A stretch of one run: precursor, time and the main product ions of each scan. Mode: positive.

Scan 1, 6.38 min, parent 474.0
145.9 (24)
176.9 (55)
194.9 (43)
236.0 (39)
296.0 (18)
351.0 (21)
404.9 (20)
431.0 (100)
433.0 (31)
474.1 (40)

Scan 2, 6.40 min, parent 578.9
48.2 (48)
123.0 (48)
238.9 (51)
251.0 (48)
280.5 (52)
296.4 (54)
325.0 (53)
353.0 (100)
354.0 (76)
360.2 (54)

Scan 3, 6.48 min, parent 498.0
104.0 (100)
129.4 (28)
136.8 (25)
166.4 (25)
183.9 (92)
236.0 (38)
421.0 (25)
434.9 (53)
455.0 (28)
480.1 (34)

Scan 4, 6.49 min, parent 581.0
154.9 (46)
177.0 (45)
220.9 (50)
223.0 (53)
236.0 (47)
279.1 (48)
400.4 (53)
430.7 (48)
483.4 (47)
581.0 (100)

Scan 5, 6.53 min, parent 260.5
104.0 (84)
111.4 (48)
120.4 (82)
136.8 (100)
147.4 (48)
154.8 (63)
183.9 (63)
207.9 (48)
216.8 (73)
239.9 (58)

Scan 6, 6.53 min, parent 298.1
129.4 (24)
138.4 (22)
139.4 (12)
149.9 (12)
158.1 (27)
176.8 (13)
186.1 (24)
195.8 (13)
240.8 (14)
298.1 (100)

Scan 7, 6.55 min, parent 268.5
69.4 (45)
82.7 (45)
111.4 (40)
136.8 (42)
138.0 (41)
138.4 (100)
154.8 (55)
180.8 (44)
183.9 (49)
233.9 (42)

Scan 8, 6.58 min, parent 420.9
83.9 (28)
105.9 (30)
146.9 (100)
220.9 (54)
242.9 (28)
274.0 (30)
298.9 (38)
320.9 (76)
419.0 (71)
421.0 (42)

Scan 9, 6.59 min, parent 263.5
98.3 (55)
121.7 (53)
122.8 (48)
134.9 (50)
138.4 (100)
198.0 (49)
198.8 (50)
210.9 (52)
236.8 (62)
262.0 (48)

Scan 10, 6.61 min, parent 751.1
67.4 (8)
155.4 (8)
183.9 (100)
185.0 (9)
316.9 (9)
361.0 (12)
441.0 (8)
563.2 (12)
564.2 (23)
616.7 (10)

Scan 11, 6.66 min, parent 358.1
102.0 (22)
121.0 (22)
154.8 (22)
187.9 (24)
232.8 (22)
236.7 (22)
243.0 (22)
278.4 (22)
358.1 (100)
358.2 (49)

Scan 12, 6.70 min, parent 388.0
174.8 (52)
275.9 (63)
284.4 (46)
303.0 (44)
322.6 (44)
334.8 (45)
342.0 (46)
385.0 (100)
386.0 (63)
388.0 (46)

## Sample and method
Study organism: Bryozoans and Tunicates
Acquired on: maXis
Preparation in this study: Extracted with ethyl acetate and methanol; UPLC-MS/MS on a Bruker maXis qTOF.
Study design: Benthic interaction samples (mostly bryozoans and tunicates) were collected from ARMS plates in Moorea.
Extract: ethyl acetate and methanol
Method: UPLC-MS/MS qTOF maXis
Setting: ARMS plates, Moorea, Pacific Ocean
Dataset: Moorea Interactions 2014 UPLC-MS/MS qTOF Maxis
Tags: Test complete submission
Repository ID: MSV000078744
